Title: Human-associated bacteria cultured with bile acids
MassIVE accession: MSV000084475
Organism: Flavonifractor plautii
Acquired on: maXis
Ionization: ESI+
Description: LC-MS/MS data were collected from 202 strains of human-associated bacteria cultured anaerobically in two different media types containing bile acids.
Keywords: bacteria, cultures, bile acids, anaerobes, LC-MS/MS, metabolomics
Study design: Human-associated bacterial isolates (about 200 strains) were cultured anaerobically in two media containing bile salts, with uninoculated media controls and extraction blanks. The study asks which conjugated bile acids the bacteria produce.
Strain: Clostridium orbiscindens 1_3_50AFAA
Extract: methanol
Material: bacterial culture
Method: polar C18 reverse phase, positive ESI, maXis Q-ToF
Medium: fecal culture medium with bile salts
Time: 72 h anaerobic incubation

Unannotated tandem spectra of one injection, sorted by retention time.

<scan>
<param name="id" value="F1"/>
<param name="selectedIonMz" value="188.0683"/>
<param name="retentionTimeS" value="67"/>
<x>84.0432 86.0953 86.9884 98.0613 100.9332 105.0014 113.9659 117.0997 124.0728 126.0310 128.9402 129.0399 129.9552 132.0081 138.0577 140.0701 148.0083 160.9022</x>
<h>0.178 1.000 0.145 0.152 0.082 0.193 0.131 0.078 0.080 0.104 0.156 0.109 0.080 0.092 0.082 0.078 0.076 0.092</h>
</scan>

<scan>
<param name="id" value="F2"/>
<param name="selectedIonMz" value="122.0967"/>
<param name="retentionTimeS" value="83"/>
<x>77.0374 78.0418 79.0543 80.0563 81.0342 91.0523 95.0489 96.0547 96.9923 99.9469 103.0529 104.0584 105.0464 105.0692 106.0737</x>
<h>0.833 0.047 0.403 0.053 0.164 0.072 0.341 0.070 0.031 0.051 1.000 0.255 0.234 0.975 0.120</h>
</scan>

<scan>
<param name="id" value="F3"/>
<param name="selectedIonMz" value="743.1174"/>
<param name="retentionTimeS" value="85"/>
<x>105.0690 122.0976 158.0611 176.0426 189.0870 288.1229 291.1716 349.1729 397.1363 412.1898 509.0262 529.1675 540.0199 567.2123 622.0327 622.1219 623.0239 651.9658</x>
<h>0.330 0.143 0.067 0.081 0.087 0.071 0.058 0.078 0.074 0.066 0.069 0.073 0.119 0.064 1.000 0.060 0.376 0.070</h>
</scan>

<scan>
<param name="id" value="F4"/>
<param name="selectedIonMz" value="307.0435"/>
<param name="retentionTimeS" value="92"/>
<x>86.9879 99.0928 110.0713 115.0881 123.0564 124.0140 132.0101 140.0176 158.0294 164.0460 186.0225 186.0787 192.0379 195.1134 197.1291 213.1245 217.9933 225.0932</x>
<h>0.166 0.093 0.135 0.096 0.076 0.106 0.101 0.359 0.109 0.073 1.000 0.077 0.077 0.169 0.125 0.101 0.288 0.105</h>
</scan>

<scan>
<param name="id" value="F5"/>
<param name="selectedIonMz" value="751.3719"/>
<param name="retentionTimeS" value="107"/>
<x>100.0772 127.0874 155.0769 159.1126 283.1026 283.1491 302.1954 380.1626 430.0239 449.1186 469.2781 477.0124 527.0986 544.6456 555.1030 574.3810 645.4212 751.3708</x>
<h>0.090 0.133 0.105 0.092 0.329 0.120 0.098 0.182 0.092 0.180 0.209 0.092 0.118 0.100 0.124 0.098 0.103 1.000</h>
</scan>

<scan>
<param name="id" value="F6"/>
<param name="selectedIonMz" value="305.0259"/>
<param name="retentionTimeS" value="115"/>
<x>86.0951 86.9880 98.9881 127.0498 132.1016 143.1189 145.0596 155.9765 161.9656 165.9957 173.9864 184.0068 185.0087 195.0033 215.9802 216.9793 217.9771 245.1240</x>
<h>0.321 0.049 0.049 0.053 0.142 0.076 0.171 0.268 0.076 0.182 0.178 1.000 0.117 0.046 0.540 0.193 0.058 0.058</h>
</scan>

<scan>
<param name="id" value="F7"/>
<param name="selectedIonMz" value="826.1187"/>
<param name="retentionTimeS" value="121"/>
<x>146.0617 159.0930 188.0719 189.0754 205.0992 402.0762 503.9756 533.0971 538.9601 540.0037 556.7034 621.0807 622.0301 623.0388 624.0297 656.3183 666.2364 747.0420</x>
<h>0.039 0.026 0.265 0.075 0.113 0.014 0.018 0.016 0.014 0.035 0.013 0.017 1.000 0.100 0.015 0.016 0.014 0.022</h>
</scan>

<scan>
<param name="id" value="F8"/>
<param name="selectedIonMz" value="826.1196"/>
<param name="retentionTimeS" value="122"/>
<x>146.0592 188.0713 189.0743 205.0950 280.1221 419.2297 429.1314 435.0363 435.2143 477.9839 478.0159 514.7177 540.0090 559.0256 621.9298 622.0322 623.0327 624.0280</x>
<h>0.037 0.392 0.022 0.075 0.013 0.013 0.012 0.010 0.010 0.011 0.012 0.011 0.029 0.012 0.012 1.000 0.131 0.033</h>
</scan>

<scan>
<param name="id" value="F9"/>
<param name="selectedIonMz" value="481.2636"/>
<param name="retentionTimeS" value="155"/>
<x>84.0804 86.0969 101.0732 120.0801 129.1012 136.0735 137.0598 141.1032 148.0629 171.0749 173.0909 183.1475 201.1306 215.1472 244.1330 265.0862 297.1106 481.2628</x>
<h>0.044 0.060 0.030 0.061 0.029 0.038 0.059 0.031 0.033 0.037 0.043 0.050 0.032 0.035 0.029 0.044 0.042 1.000</h>
</scan>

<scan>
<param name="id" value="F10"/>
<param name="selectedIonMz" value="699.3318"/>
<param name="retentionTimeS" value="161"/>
<x>84.0449 86.0971 102.0538 191.0497 208.0726 263.1399 284.1242 286.1408 397.2031 399.2306 468.2779 496.2729 507.7454 528.2768 556.7370 557.7361 625.3241 657.3273</x>
<h>0.663 0.787 0.574 0.553 0.404 0.487 0.865 0.496 0.366 0.617 0.354 0.510 0.715 0.352 0.349 0.343 0.412 1.000</h>
</scan>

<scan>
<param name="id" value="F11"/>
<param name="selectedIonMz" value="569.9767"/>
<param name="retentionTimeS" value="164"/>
<x>86.0956 120.0796 129.1009 141.1036 169.0960 186.1241 199.1093 213.1264 217.1320 219.1501 220.1528 227.1050 228.1102 229.1533 245.1255 247.1431 303.1664 358.1979</x>
<h>0.316 0.601 0.402 0.382 0.625 0.324 0.271 0.400 1.000 0.872 0.320 0.810 0.236 0.282 0.309 0.472 0.232 0.219</h>
</scan>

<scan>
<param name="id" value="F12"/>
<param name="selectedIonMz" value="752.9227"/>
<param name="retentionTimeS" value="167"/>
<x>86.0963 120.0818 215.1379 217.1340 227.1063 245.1311 340.1635 344.1835 454.2534 534.2716 588.2966 635.3444 636.3464 639.3624 653.3599 654.3845 657.3265 734.9330</x>
<h>0.256 0.281 0.637 0.284 0.145 0.210 0.166 1.000 0.191 0.178 0.476 0.231 0.293 0.241 0.439 0.180 0.146 0.151</h>
</scan>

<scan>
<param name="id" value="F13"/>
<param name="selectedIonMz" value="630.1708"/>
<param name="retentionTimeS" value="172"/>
<x>85.0274 120.0792 129.0550 129.1020 147.0680 153.0174 303.0871 304.0877 325.0728 331.0996 340.0856 395.0627 401.0823 465.1411 476.1118 483.1073 485.0798 522.0926</x>
<h>0.247 0.076 0.152 0.096 0.065 0.105 1.000 0.179 0.364 0.462 0.054 0.069 0.074 0.054 0.399 0.226 0.056 0.051</h>
</scan>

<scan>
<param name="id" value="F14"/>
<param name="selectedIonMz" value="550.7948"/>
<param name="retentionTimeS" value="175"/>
<x>110.0712 129.1026 133.0608 136.0779 155.0798 183.1513 198.0836 213.0860 217.1354 230.1143 231.1174 245.1259 263.1397 314.0919 337.2237 365.2153 408.1898 430.2429</x>
<h>0.181 0.159 0.181 0.274 0.242 0.181 0.141 0.272 0.425 1.000 0.462 0.190 0.308 0.131 0.496 0.395 0.137 0.131</h>
</scan>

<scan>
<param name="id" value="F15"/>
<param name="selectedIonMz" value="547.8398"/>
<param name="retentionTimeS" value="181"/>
<x>86.0970 132.1009 171.1152 227.0713 231.1718 240.1648 244.1115 254.1534 299.1814 313.6916 327.6952 328.1930 362.2186 362.7153 376.2166 376.7208 376.7912 489.8067</x>
<h>0.694 0.111 0.146 0.133 0.356 0.107 0.129 0.170 0.104 0.322 0.203 0.180 0.333 0.163 1.000 0.283 0.107 0.193</h>
</scan>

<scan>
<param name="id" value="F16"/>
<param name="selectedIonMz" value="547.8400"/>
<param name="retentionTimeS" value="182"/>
<x>86.0951 159.0897 183.1512 185.1669 201.0979 211.1505 231.1716 240.1644 313.6899 314.1946 328.1950 362.2210 362.7253 371.2000 376.2184 376.7204 411.2654 432.7588</x>
<h>0.757 0.127 0.259 0.129 0.124 0.126 0.621 0.170 0.152 0.237 0.127 0.473 0.220 0.122 1.000 0.505 0.123 0.269</h>
</scan>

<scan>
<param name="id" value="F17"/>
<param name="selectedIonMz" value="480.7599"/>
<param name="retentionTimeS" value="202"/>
<x>86.0946 136.0762 169.1356 181.0974 258.1114 264.1407 275.1051 292.1335 338.1438 345.0046 356.1096 409.2022 421.1803 437.7202 437.7616 457.7325 458.7491 478.2816</x>
<h>0.377 1.000 0.392 0.353 0.137 0.114 0.252 0.227 0.193 0.108 0.118 0.172 0.139 0.124 0.103 0.142 0.108 0.111</h>
</scan>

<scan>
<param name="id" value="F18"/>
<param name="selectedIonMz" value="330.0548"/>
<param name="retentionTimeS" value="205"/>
<x>127.0588 149.9937 156.0094 156.0751 164.0719 170.0582 182.1548 186.0061 221.0593 230.9867 233.0725 242.9368 245.1572 278.9389 289.0865 311.0847 312.1039 330.0529</x>
<h>0.576 0.606 0.758 1.000 0.515 0.626 0.404 0.505 0.384 0.444 0.505 0.384 0.404 0.424 0.687 0.939 0.394 0.384</h>
</scan>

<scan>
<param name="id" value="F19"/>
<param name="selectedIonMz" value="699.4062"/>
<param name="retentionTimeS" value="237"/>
<x>86.0881 183.1490 196.9244 211.1449 231.1749 324.2379 351.9930 356.1632 376.2269 379.1738 441.2477 441.3114 469.2421 482.2066 513.2112 582.3369 593.1213 696.3525</x>
<h>0.134 0.378 0.164 0.117 0.178 0.113 0.136 1.000 0.120 0.129 0.413 0.134 0.178 0.164 0.120 0.122 0.115 0.122</h>
</scan>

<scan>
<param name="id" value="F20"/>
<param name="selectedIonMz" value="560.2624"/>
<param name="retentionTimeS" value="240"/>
<x>161.0280 186.9484 271.2025 300.0223 348.1519 392.2968 402.9371 407.9917 408.1403 448.4828 459.4662 459.9990 487.9973 503.1319 533.1737 557.2602 558.2417 560.2617</x>
<h>0.042 0.060 0.049 0.044 0.048 0.043 0.066 0.057 0.045 0.049 0.065 0.054 0.055 0.052 0.043 0.057 0.134 1.000</h>
</scan>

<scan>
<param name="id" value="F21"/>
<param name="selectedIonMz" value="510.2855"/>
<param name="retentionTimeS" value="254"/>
<x>159.1044 169.0514 264.9880 275.0124 293.1312 297.8985 329.0620 353.2469 395.0555 415.5086 443.0699 456.2611 469.1371 472.2176 474.2574 476.2691 508.2537 510.2844</x>
<h>0.065 0.066 0.090 0.066 0.071 0.098 0.081 0.079 0.098 0.064 0.071 0.137 0.078 0.072 0.079 0.068 0.079 1.000</h>
</scan>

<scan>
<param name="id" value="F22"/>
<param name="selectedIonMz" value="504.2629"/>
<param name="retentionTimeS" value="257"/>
<x>170.8574 225.1081 240.2669 294.9832 310.8913 355.2677 361.0535 361.1965 421.0650 429.2235 450.2219 462.9478 469.2486 486.2096 486.2713 486.7134 487.2581 504.2641</x>
<h>0.054 0.088 0.062 0.070 0.066 0.069 0.053 0.069 0.080 0.062 0.082 0.070 0.072 0.059 0.103 0.057 0.121 1.000</h>
</scan>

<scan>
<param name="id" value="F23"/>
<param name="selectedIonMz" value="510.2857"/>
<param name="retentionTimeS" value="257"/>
<x>80.9487 127.0804 136.0070 174.1330 203.0697 280.8005 346.9209 355.2657 366.9488 385.0262 386.1062 415.2240 445.7099 452.2361 466.2013 474.2563 484.1847 510.2795</x>
<h>0.053 0.050 0.055 0.066 0.056 0.063 0.073 0.062 0.050 0.055 0.057 0.076 0.056 0.058 0.060 0.097 0.078 1.000</h>
</scan>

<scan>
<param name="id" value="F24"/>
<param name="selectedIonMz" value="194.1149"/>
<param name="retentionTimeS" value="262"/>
<x>80.0569 84.9580 85.9446 90.9022 107.0454 108.0515 109.9569 114.9703 124.9932 133.9769 135.0437 136.0468 138.0103 140.9501 164.0492 177.0554 178.0807 183.9159</x>
<h>0.059 0.066 0.071 0.049 0.260 0.121 0.056 0.057 0.057 0.074 1.000 0.170 0.079 0.054 0.060 0.093 0.062 0.062</h>
</scan>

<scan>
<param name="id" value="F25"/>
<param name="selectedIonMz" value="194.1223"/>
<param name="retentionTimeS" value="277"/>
<x>79.9892 107.0486 116.0391 124.1063 126.0627 134.8943 135.0443 135.9142 136.0493 136.0793 136.9276 149.1331 152.9303 159.0812 170.9100 188.9191 192.1016 194.1185</x>
<h>0.035 0.772 0.160 0.035 0.093 0.079 1.000 0.049 0.160 0.061 0.091 0.060 0.058 0.056 0.056 0.058 0.086 0.070</h>
</scan>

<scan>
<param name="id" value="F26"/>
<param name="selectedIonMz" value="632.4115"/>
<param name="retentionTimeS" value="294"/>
<x>245.1570 337.2547 355.2644 356.2676 357.2717 373.2756 374.2776 410.2603 410.7625 428.2708 431.2786 447.2426 448.2477 465.2535 466.2552 467.2608 483.2630 484.2640</x>
<h>0.038 0.031 1.000 0.266 0.031 0.255 0.051 0.036 0.018 0.016 0.043 0.157 0.048 0.230 0.061 0.027 0.053 0.018</h>
</scan>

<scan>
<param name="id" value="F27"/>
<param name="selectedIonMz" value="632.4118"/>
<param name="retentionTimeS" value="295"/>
<x>245.1563 319.2429 337.2512 355.2637 356.2665 357.2695 373.2755 374.2749 401.2568 410.2620 428.2693 431.2743 432.2792 447.2421 448.2416 465.2531 466.2569 483.2653</x>
<h>0.041 0.025 0.051 1.000 0.321 0.059 0.233 0.078 0.023 0.022 0.041 0.128 0.023 0.177 0.034 0.323 0.094 0.064</h>
</scan>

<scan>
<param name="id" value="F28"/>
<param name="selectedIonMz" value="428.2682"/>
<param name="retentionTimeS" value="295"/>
<x>147.1158 159.1189 199.1480 201.1646 213.1646 227.1798 245.1538 247.1696 255.2075 259.1689 261.1864 319.2406 337.2508 355.2643 356.2682 357.2750 373.2722 411.2199</x>
<h>0.025 0.033 0.028 0.025 0.023 0.022 0.040 0.027 0.021 0.027 0.029 0.021 0.051 1.000 0.264 0.047 0.057 0.048</h>
</scan>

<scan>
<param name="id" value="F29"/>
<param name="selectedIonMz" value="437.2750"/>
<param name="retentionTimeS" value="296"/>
<x>131.0809 161.1326 175.1549 227.1797 245.1548 355.2647 356.2709 382.7202 389.1700 407.1613 409.1850 410.1788 427.1984 427.2400 428.2078 429.2128 430.2399 431.1980</x>
<h>0.050 0.111 0.050 0.106 0.060 1.000 0.295 0.052 0.069 0.086 0.586 0.077 0.326 0.051 0.120 0.069 0.062 0.093</h>
</scan>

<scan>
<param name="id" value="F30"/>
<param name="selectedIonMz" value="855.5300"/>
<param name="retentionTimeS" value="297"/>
<x>181.0626 355.2588 356.2625 373.2855 431.2752 432.2831 447.2449 448.2209 448.2494 453.2615 465.2513 466.2524 483.2569 484.2648 591.8540 642.3774 651.8990 855.5305</x>
<h>0.049 0.068 0.058 0.091 0.135 0.082 0.618 0.065 0.067 0.081 0.467 0.099 0.156 0.070 0.051 0.099 0.089 1.000</h>
</scan>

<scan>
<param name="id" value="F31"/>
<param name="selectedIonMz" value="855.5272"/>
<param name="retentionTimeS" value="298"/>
<x>231.0955 356.2650 357.2704 414.2975 421.7233 431.2813 432.3115 447.2425 452.1257 465.2538 466.2590 483.2669 603.6773 636.0326 651.3816 681.2272 705.6439 855.5308</x>
<h>0.074 0.067 0.061 0.373 0.079 0.087 0.127 0.206 0.065 0.815 0.266 0.192 0.074 0.066 0.084 0.064 0.084 1.000</h>
</scan>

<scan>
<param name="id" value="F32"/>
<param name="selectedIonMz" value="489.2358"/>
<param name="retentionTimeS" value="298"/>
<x>80.9483 82.9464 86.0916 90.9801 175.0304 254.1988 266.1175 393.2056 411.2162 429.2315 429.7494 431.2793 447.2423 453.2619 456.2412 456.7433 465.2566 467.7444</x>
<h>0.122 0.146 0.107 0.129 0.168 0.107 0.126 0.135 0.153 0.349 0.111 0.689 0.802 0.501 0.144 0.124 1.000 0.142</h>
</scan>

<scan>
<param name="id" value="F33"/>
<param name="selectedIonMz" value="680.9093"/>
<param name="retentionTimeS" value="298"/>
<x>241.1965 272.0610 355.2619 356.2715 373.2718 374.2754 437.2686 447.2478 456.2523 465.2489 466.2520 545.2134 587.3853 614.8944 632.4046 632.9102 633.3893 651.3798</x>
<h>0.045 0.046 1.000 0.157 0.245 0.056 0.112 0.065 0.094 0.085 0.060 0.078 0.050 0.044 0.048 0.072 0.049 0.056</h>
</scan>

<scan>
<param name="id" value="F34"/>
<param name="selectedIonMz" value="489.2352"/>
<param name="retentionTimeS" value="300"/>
<x>80.9477 82.9453 150.9120 209.1358 227.1748 369.8157 411.2190 417.2459 429.2364 431.2768 433.2261 443.9912 446.1970 447.2376 448.2531 453.2605 465.2523 466.2561</x>
<h>0.282 0.191 0.108 0.098 0.098 0.098 0.288 0.118 0.100 0.520 0.108 0.125 0.100 0.264 0.141 0.367 1.000 0.156</h>
</scan>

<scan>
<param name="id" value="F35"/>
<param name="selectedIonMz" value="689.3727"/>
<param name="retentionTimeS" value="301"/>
<x>108.0897 156.9874 198.1167 263.1643 287.2134 426.1756 447.2629 453.2607 454.2820 456.7608 471.0070 477.2272 484.3009 486.5374 495.5910 568.6359 593.2111 689.3734</x>
<h>0.082 0.085 0.080 0.091 0.085 0.082 0.089 0.097 0.082 0.082 0.085 0.082 0.082 0.096 0.111 0.084 0.092 1.000</h>
</scan>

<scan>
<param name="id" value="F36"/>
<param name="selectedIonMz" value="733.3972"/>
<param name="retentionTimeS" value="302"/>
<x>105.0700 113.0367 165.0524 191.1156 353.2136 371.8686 376.7076 474.2895 528.9398 538.4584 602.1639 614.8985 632.4175 645.0029 649.7397 664.1108 696.1452 733.4004</x>
<h>0.077 0.077 0.082 0.066 0.085 0.084 0.087 0.068 0.066 0.070 0.084 0.073 0.098 0.066 0.085 0.071 0.075 1.000</h>
</scan>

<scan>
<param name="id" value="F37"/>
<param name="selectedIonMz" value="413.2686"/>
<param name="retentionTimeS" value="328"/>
<x>84.9583 166.9377 168.9873 184.0772 220.9031 224.0575 232.9326 265.0590 281.8322 305.9107 308.8333 321.9382 327.1312 353.2032 353.9754 371.0709 398.7940 413.2703</x>
<h>0.086 0.115 0.109 0.125 0.099 0.109 0.086 0.148 0.104 0.104 0.112 0.112 0.104 0.094 0.086 0.097 0.109 1.000</h>
</scan>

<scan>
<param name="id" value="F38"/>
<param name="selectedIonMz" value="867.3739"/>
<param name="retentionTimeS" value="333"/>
<x>141.1001 187.0950 213.1493 263.1651 286.0507 362.7889 437.2481 442.7296 453.1689 454.1700 455.1668 456.1660 456.8436 511.9871 559.1443 596.1285 612.1675 758.8101</x>
<h>0.045 0.030 0.033 0.049 0.033 0.031 0.037 0.035 1.000 0.366 0.264 0.060 0.041 0.038 0.031 0.058 0.051 0.034</h>
</scan>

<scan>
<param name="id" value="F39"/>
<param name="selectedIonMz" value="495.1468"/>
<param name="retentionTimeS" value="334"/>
<x>83.0611 109.0985 152.9434 171.0054 185.0183 255.1395 257.1240 261.1406 268.0984 283.8808 334.8631 377.8912 386.9950 398.4918 408.8103 429.1947 437.1881 438.1991</x>
<h>0.443 0.089 0.087 0.100 0.094 0.077 0.094 0.085 0.091 0.085 0.075 0.108 0.112 0.077 0.169 0.098 1.000 0.150</h>
</scan>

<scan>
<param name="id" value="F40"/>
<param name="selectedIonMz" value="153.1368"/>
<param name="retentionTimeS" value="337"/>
<x>95.0582 96.0781 97.0846 99.0368 116.0246 122.0807 123.0986 134.0574 151.0197 153.1380</x>
<h>0.062 0.116 0.090 0.065 0.038 0.069 0.079 0.062 0.057 1.000</h>
</scan>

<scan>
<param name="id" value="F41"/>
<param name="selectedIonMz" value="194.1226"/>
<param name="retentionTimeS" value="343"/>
<x>95.0467 105.0441 107.0490 108.0533 110.0695 116.0011 116.9410 121.0206 123.9655 133.0607 134.0310 135.0432 136.0457 142.9296 170.9114 170.9495 172.9155 175.0300</x>
<h>0.054 0.062 0.810 0.048 0.054 0.071 0.062 0.064 0.061 0.050 0.060 1.000 0.101 0.066 0.047 0.051 0.119 0.050</h>
</scan>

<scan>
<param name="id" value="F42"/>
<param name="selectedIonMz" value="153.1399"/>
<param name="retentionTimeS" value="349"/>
<x>83.9303 92.0595 92.8937 96.0812 97.0873 98.0564 113.0731 113.9421 114.9983 125.1087 128.9231 130.9651 136.9379 140.9506 153.1374</x>
<h>0.073 0.103 0.097 0.181 0.110 0.086 0.073 0.071 0.077 0.082 0.082 0.054 0.062 0.069 1.000</h>
</scan>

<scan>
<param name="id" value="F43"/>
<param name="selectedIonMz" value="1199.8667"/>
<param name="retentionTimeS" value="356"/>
<x>415.2826 416.2860 417.2889 433.2929 434.2964 807.5749 808.5773 809.5808</x>
<h>1.000 0.260 0.045 0.158 0.040 0.280 0.140 0.041</h>
</scan>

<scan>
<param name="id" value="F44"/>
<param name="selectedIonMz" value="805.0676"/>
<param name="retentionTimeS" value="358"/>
<x>357.2788 358.2822 415.2825 416.2857 417.2891 433.2930 434.2979 608.4208 608.9230 609.4249</x>
<h>0.068 0.018 1.000 0.212 0.026 0.167 0.035 0.047 0.039 0.017</h>
</scan>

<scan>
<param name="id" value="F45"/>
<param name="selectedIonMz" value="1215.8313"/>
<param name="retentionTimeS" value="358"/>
<x>431.2568 432.2623 449.2615 823.5392 824.5428 825.5438 826.5510 827.5306 828.5306 829.5549</x>
<h>0.066 0.022 0.011 1.000 0.488 0.139 0.030 0.023 0.011 0.033</h>
</scan>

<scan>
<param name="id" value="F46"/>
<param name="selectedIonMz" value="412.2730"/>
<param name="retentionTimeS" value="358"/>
<x>107.0845 147.1152 161.1338 189.1644 193.1202 195.1376 213.1594 215.1803 221.1561 229.1967 235.1684 243.2148 275.2016 321.2571 339.2668 357.2784 358.2862 395.2269</x>
<h>0.059 0.070 0.111 0.060 0.044 0.057 0.053 0.064 0.060 0.077 0.050 0.056 0.085 0.061 0.075 1.000 0.183 0.111</h>
</scan>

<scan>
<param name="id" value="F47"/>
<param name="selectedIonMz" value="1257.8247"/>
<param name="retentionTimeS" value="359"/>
<x>473.2411 474.2428 475.2385 476.2431 829.5508 830.5620 865.5331 866.5367 867.5347</x>
<h>1.000 0.234 0.284 0.082 0.023 0.018 0.071 0.032 0.040</h>
</scan>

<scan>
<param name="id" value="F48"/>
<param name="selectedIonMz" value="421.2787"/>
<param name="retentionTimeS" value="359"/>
<x>110.9730 123.0786 124.1169 147.1142 149.1331 163.0687 175.1475 181.1273 239.0708 262.1820 263.2004 331.2170 340.2708 357.2821 358.2785 409.1978 411.2093 412.2003</x>
<h>0.125 0.127 0.112 0.120 0.164 0.112 0.166 0.174 0.125 0.112 0.122 0.117 0.110 1.000 0.340 0.125 0.528 0.161</h>
</scan>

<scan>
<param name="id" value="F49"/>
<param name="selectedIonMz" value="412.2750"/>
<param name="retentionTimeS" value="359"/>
<x>81.0670 93.0713 149.1353 161.1297 175.1442 215.1800 219.1781 221.1565 235.1658 243.2133 247.1732 261.1891 275.1982 339.2687 357.2807 358.2845 395.2247 396.2307</x>
<h>0.057 0.051 0.076 0.049 0.085 0.069 0.078 0.132 0.064 0.064 0.115 0.055 0.242 0.092 1.000 0.115 0.132 0.049</h>
</scan>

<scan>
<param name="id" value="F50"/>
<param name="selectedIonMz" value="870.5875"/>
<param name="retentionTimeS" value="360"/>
<x>82.9439 216.0642 306.2945 337.2761 338.2754 357.2741 417.2392 460.2843 461.2975 465.1903 473.2418 474.2375 475.2327 478.2906 479.2963 480.3010 627.3959 839.5062</x>
<h>0.062 0.107 0.076 0.814 0.190 0.083 0.075 0.419 0.069 0.072 0.139 0.119 0.251 1.000 0.263 0.101 0.066 0.080</h>
</scan>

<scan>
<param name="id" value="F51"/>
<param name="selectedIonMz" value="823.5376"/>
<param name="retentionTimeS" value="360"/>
<x>357.2825 415.2805 418.2844 431.2547 432.2652 433.2566 437.1905 437.2669 449.2598 467.2930 468.2617 608.4133 617.3694 627.3918 627.8898 628.3893 821.5162 823.5411</x>
<h>0.109 0.117 0.059 0.134 0.126 0.080 0.061 0.061 0.096 0.079 0.061 0.091 0.081 0.119 0.229 0.119 0.061 1.000</h>
</scan>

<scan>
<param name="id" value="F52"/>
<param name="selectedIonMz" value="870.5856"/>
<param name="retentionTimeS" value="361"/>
<x>337.2745 353.1602 357.2779 428.1978 431.2491 438.2586 460.2906 473.2582 474.2434 475.2408 475.7955 476.1634 476.2420 476.2987 478.2867 481.4407 839.4995 843.0243</x>
<h>1.000 0.164 0.147 0.172 0.186 0.233 0.154 0.164 0.517 0.451 0.649 0.225 0.328 0.463 0.586 0.191 0.297 0.201</h>
</scan>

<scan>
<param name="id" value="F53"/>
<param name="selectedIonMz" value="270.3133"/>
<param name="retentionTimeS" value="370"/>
<x>100.9431 118.9181 126.9686 134.0530 149.0497 158.9753 180.9088 186.0973 186.2228 187.2294 213.8634 223.0539 223.9014 232.0833 249.0843 253.0561 265.8864 270.3162</x>
<h>0.077 0.065 0.060 0.084 0.060 0.058 0.062 0.061 0.174 0.102 0.065 0.065 0.058 0.058 0.079 0.056 0.062 1.000</h>
</scan>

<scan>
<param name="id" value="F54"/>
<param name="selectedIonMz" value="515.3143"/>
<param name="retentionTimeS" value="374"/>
<x>86.0951 104.1066 131.0489 146.9809 157.1009 164.9314 175.1546 217.0949 224.8856 267.8005 313.2721 316.9505 420.2534 453.7184 459.2489 460.2526 472.3334 493.2258</x>
<h>0.103 0.347 0.025 0.125 0.028 0.022 0.022 0.023 0.021 0.028 0.130 0.022 0.029 0.024 1.000 0.325 0.023 0.022</h>
</scan>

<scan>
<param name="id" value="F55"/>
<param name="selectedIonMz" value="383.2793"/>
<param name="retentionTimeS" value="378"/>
<x>134.0262 145.9302 160.9926 174.9916 178.8880 195.0694 210.9670 221.9867 231.9686 287.1260 291.0320 324.3255 338.1605 343.1777 351.8217 369.8302 375.2119 383.2773</x>
<h>0.065 0.098 0.100 0.072 0.065 0.065 0.127 0.072 0.061 0.121 0.086 0.215 0.065 0.072 0.108 0.068 0.072 1.000</h>
</scan>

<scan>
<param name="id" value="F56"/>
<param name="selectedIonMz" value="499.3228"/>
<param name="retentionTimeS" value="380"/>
<x>86.0962 97.0271 104.1056 125.0005 162.9711 184.0733 185.0792 195.0290 236.0622 242.1063 253.1601 262.1180 294.1661 301.1180 451.2674 453.2626 459.2284 478.3285</x>
<h>0.174 0.047 0.432 0.222 0.058 1.000 0.124 0.056 0.055 0.052 0.050 0.049 0.043 0.052 0.047 0.051 0.051 0.072</h>
</scan>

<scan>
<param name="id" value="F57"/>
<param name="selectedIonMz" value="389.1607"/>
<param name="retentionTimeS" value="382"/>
<x>91.0532 92.0564 184.0726 211.0249 212.0282 229.0344 230.0380 247.0465 249.0446 269.0096 269.0483 287.0556 288.0629 305.0704 306.0704 323.0737 324.0758 325.0820</x>
<h>0.193 0.123 0.129 0.519 0.219 0.731 0.136 1.000 0.171 0.123 0.142 0.750 0.326 0.420 0.217 0.781 0.133 0.160</h>
</scan>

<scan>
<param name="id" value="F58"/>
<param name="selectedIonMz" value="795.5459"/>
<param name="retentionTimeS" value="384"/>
<x>184.0711 184.9251 306.9467 308.1197 327.9967 371.2524 495.0012 544.3275 549.9666 554.0106 582.6108 607.1541 619.2598 620.2789 680.4669 742.2502 766.1373 795.5439</x>
<h>0.078 0.100 0.094 0.086 0.082 0.086 0.086 0.078 0.078 0.082 0.112 0.110 0.080 0.074 0.072 0.082 0.078 1.000</h>
</scan>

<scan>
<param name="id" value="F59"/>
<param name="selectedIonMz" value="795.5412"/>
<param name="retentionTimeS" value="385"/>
<x>115.9665 184.0733 216.9226 307.8850 321.0159 329.1158 351.7287 407.2016 422.0710 462.2407 469.2250 518.4969 520.2358 551.7860 609.0092 614.1879 622.7144 795.5432</x>
<h>0.157 0.120 0.088 0.103 0.079 0.086 0.079 0.081 0.120 0.086 0.096 0.088 0.118 0.081 0.103 0.093 0.098 1.000</h>
</scan>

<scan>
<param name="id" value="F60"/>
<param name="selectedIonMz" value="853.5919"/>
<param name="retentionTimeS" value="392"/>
<x>86.0963 117.9601 122.9386 137.9632 162.9044 184.0738 215.2720 264.8520 275.0993 292.3000 334.9954 339.1206 408.2484 551.2410 670.6033 683.9258 802.3115 853.5831</x>
<h>0.155 0.114 0.112 0.114 0.122 0.201 0.119 0.127 0.109 0.170 0.124 0.107 0.122 0.162 0.137 0.104 0.109 1.000</h>
</scan>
